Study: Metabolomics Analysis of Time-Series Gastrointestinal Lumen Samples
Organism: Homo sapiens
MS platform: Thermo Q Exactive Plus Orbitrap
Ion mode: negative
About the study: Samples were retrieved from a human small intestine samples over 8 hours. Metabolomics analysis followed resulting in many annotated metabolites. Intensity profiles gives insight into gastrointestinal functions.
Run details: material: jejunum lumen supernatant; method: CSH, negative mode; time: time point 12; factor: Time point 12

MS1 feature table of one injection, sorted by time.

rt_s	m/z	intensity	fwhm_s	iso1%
369	358.9449	1.1e5	2	-
369	370.8672	1.1e5	10	-
369	126.9996	1.0e6	3	-
370	288.9077	2.2e5	10	-
370	920.6473	1.4e5	2	-
370	820.6059	1.2e5	3	-
371	212.1273	1.0e6	2	-
371	902.5119	1.5e5	2	-
371	121.0279	1.1e5	6	-
371	126.9997	9.5e5	4	-
372	212.0127	4.3e5	2	-
372	218.9623	1.2e5	9	-
373	213.0190	1.4e5	5	-
373	232.9235	9.3e5	303	-
373	156.9418	2.2e5	8	-
373	213.0887	1.8e5	2	-
373	508.3478	1.5e5	10	-
374	914.6076	1.3e5	5	-
374	383.1735	1.2e5	10	-
374	196.0237	1.2e5	9	-
374	405.2666	1.0e5	5	-
374	298.1290	2.1e5	3	-
374	148.1116	1.9e5	14	-
374	501.4296	1.8e5	3	-
374	833.6090	1.5e5	5	-
374	577.4129	1.3e5	9	-
375	264.0156	1.2e5	2	-
375	186.1124	9.8e4	15	-
375	284.2666	1.4e5	5	-
375	832.6054	3.7e5	5	-
375	143.1062	3.1e5	20	-
375	507.3732	1.5e5	7	-
375	199.1692	1.4e5	3	-
376	928.6245	2.2e5	4	67
376	409.2898	1.0e5	2	-
376	135.0341	2.7e5	9	-
376	262.0201	2.6e5	19	-
376	344.1343	1.8e5	8	-
376	447.2168	1.7e5	9	-
376	445.3526	1.3e5	7	-
377	137.0259	1.8e5	3	-
377	661.4380	1.0e5	3	-
377	212.0135	8.8e5	4	-
377	155.9454	2.1e5	15	-
377	434.3370	1.4e5	2	-
377	882.5438	1.3e5	3	-
377	465.3251	1.0e5	2	-
378	445.2201	3.5e5	22	-
378	173.9560	2.9e5	19	-
378	325.1832	2.5e5	14	-
378	311.1676	2.5e5	14	-
378	232.9782	2.1e5	13	-
378	287.9933	1.2e5	5	-
378	256.0818	1.1e5	2	-
378	681.5067	1.1e5	2	-
378	491.3578	8.0e5	8	38
378	800.5407	7.6e5	3	45
378	208.9335	6.3e5	45	-
378	481.3289	6.1e5	13	33
378	449.3110	3.5e5	10	31
378	210.9304	3.5e5	44	-
378	469.2643	3.2e5	14	32
378	439.2821	2.5e5	13	-
378	394.2616	2.3e5	9	-
378	220.0189	2.0e5	10	-
378	409.4036	1.9e5	3	-
378	297.9965	1.8e5	6	-
378	786.5257	1.7e5	2	-
378	868.5272	1.6e5	3	-
378	795.5935	1.6e5	2	-
378	233.9231	1.6e5	9	-
378	316.1030	1.5e5	13	-
378	115.9191	1.1e5	4	-
378	776.4961	1.1e5	4	-
378	332.2696	1.1e5	3	-
379	116.9269	1.6e5	4	-
379	409.2434	1.5e5	8	-
379	297.1520	1.4e5	2	-
379	242.9844	1.1e5	3	-
379	213.0887	1.7e5	7	-
379	157.0855	1.4e5	6	-
379	175.9517	1.0e5	4	-
380	212.0516	3.2e5	10	-
380	116.0238	1.0e5	2	-
381	126.9996	1.1e6	9	-
381	701.5344	5.2e5	3	34
381	286.9109	3.7e5	45	-
381	677.4905	3.5e5	4	60
381	215.0811	1.2e5	6	-
381	872.6370	1.1e5	4	-
382	139.0055	5.8e5	9	-
382	545.5377	3.0e5	4	-
382	600.5114	2.3e5	4	-
382	628.5467	2.3e5	3	-
382	642.5321	1.8e5	4	-
382	917.0158	1.2e5	4	76
382	292.9449	1.1e5	13	-
382	334.1057	1.3e5	5	-
382	226.0898	1.1e5	12	-
382	213.0146	1.0e5	11	-
